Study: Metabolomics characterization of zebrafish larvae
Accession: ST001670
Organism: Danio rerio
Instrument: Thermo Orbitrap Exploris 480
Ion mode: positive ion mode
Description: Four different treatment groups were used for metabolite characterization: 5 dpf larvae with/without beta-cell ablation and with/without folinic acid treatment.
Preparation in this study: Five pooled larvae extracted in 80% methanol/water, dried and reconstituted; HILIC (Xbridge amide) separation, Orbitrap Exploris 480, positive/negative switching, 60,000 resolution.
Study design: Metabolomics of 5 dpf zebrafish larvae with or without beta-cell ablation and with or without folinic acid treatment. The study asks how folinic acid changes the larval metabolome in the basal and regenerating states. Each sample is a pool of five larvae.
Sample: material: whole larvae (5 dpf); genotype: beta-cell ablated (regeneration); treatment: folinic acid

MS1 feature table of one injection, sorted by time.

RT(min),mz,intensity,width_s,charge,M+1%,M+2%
1.09,101.107,4.1e5,2,-,-,-
1.09,307.097,3.1e5,2,-,-,-
1.09,203.121,1.6e5,3,-,-,-
1.09,132.077,1.4e5,4,-,-,-
1.09,399.123,1.3e5,2,-,-,-
1.09,215.070,8.1e4,3,-,-,-
1.10,360.311,8.3e4,5,-,-,-
1.10,322.186,7.8e4,16,-,-,-
1.11,152.057,3.2e5,41,-,-,-
1.11,708.513,8.3e4,28,1,51,-
1.13,85.076,5.5e5,3,-,-,-
1.13,163.133,2.3e5,37,-,-,-
1.13,135.102,2.1e5,21,-,-,-
1.15,146.980,9.9e4,47,-,-,-
1.17,175.090,1.9e5,76,1,10,-
1.19,820.585,1.2e5,54,-,-,-
1.19,778.570,1.1e5,52,-,-,-
1.20,124.087,6.1e5,3,-,-,-
1.20,98.071,4.1e5,2,-,-,-
1.20,774.601,2.8e5,40,1,45,-
1.20,101.071,1.9e5,4,-,-,-
1.20,103.087,1.8e5,4,-,-,-
1.20,800.617,1.1e5,74,1,52,-
1.20,786.601,9.8e4,40,-,-,-
1.21,746.570,1.9e5,83,-,-,-
1.21,112.051,9.7e4,42,-,-,-
1.25,158.096,2.5e5,72,1,12,-
1.32,97.040,8.9e4,71,-,-,-
1.38,246.206,3.7e5,71,-,-,-
1.40,199.180,2.9e5,483,-,-,-
1.42,89.107,2.0e5,44,-,-,-
1.49,82.053,3.2e5,42,-,-,-
1.52,118.086,5.6e5,70,-,-,-
1.57,252.109,9.6e4,67,1,11,-
1.63,85.076,5.7e5,4,-,-,-
1.63,98.071,2.8e5,3,-,-,-
1.66,268.104,1.5e5,70,1,12,-
1.71,810.599,1.1e5,35,-,-,-
1.74,85.076,2.9e5,3,-,-,-
1.74,332.331,9.3e4,76,-,-,-
1.75,242.981,2.2e5,4,1,9,-
1.76,289.133,1.2e5,6,-,-,-
1.76,302.128,1.1e5,6,1,13,-
1.78,448.107,3.2e5,4,1,17,8
1.78,220.999,1.3e5,7,-,-,-
1.78,668.100,1.3e5,5,1,30,20
1.80,238.026,2.8e5,7,1,7,-
1.80,878.180,2.4e5,4,1,40,23
1.81,491.292,9.5e4,6,1,25,-
1.81,141.042,9.2e4,7,-,-,-
1.81,445.368,7.8e4,4,-,-,-
1.82,446.375,1.4e5,4,-,-,-
1.82,427.357,1.1e5,6,-,-,-
1.83,682.541,1.1e5,58,-,-,-
1.83,483.091,1.0e5,5,1,28,-
1.83,747.573,8.8e4,70,-,-,-
1.84,135.055,1.6e5,6,-,-,-
1.84,344.226,1.5e5,4,1,17,-
1.84,428.364,1.1e5,6,-,-,-
1.84,232.039,9.5e4,5,-,-,-
1.84,249.065,8.9e4,6,-,-,-
1.86,285.081,2.3e5,7,1,13,-
1.86,182.081,2.3e5,5,-,-,-
1.86,233.005,2.1e5,6,-,-,-
1.86,336.311,2.1e5,6,1,19,-
1.86,319.284,2.1e5,6,1,22,-
1.86,330.210,1.3e5,4,-,-,-
1.86,301.118,9.9e4,6,-,-,-
1.87,318.054,4.2e5,6,1,15,-
1.87,460.294,4.1e5,6,1,24,-
1.87,416.268,3.4e5,6,1,22,-
1.87,153.048,2.8e5,6,1,8,-
1.87,250.032,2.6e5,5,-,-,-
1.87,380.337,1.6e5,6,1,25,-
1.87,363.311,1.2e5,6,1,26,-
1.87,444.299,1.0e5,6,1,22,-
1.88,85.076,6.1e5,3,-,-,-
1.88,287.096,5.0e5,6,1,15,5
1.88,341.178,3.6e5,5,1,23,-
1.88,504.321,3.4e5,7,1,27,-
1.88,124.087,2.9e5,3,-,-,-
1.88,307.039,1.5e5,5,-,-,-
1.88,488.325,1.4e5,5,1,26,-
1.88,323.168,9.8e4,4,-,-,-
1.89,294.043,4.0e5,6,1,15,-
1.89,344.189,3.6e5,6,1,20,-
1.89,327.163,3.5e5,5,1,18,-
1.89,511.345,3.5e5,6,1,37,-
1.89,528.372,2.8e5,6,1,29,13
1.89,424.364,1.8e5,6,1,27,-
1.89,309.054,1.7e5,5,-,-,-
1.89,309.152,1.0e5,4,-,-,-
1.89,532.354,1.0e5,8,-,-,-
1.90,453.278,6.5e5,6,1,28,-
1.90,429.373,6.3e5,9,-,-,-
1.90,468.390,2.3e5,5,1,23,-
1.90,512.416,1.5e5,5,1,24,-
1.90,458.234,1.3e5,5,1,28,-
1.90,548.346,1.3e5,5,1,28,-
1.90,464.283,8.1e4,5,-,-,-
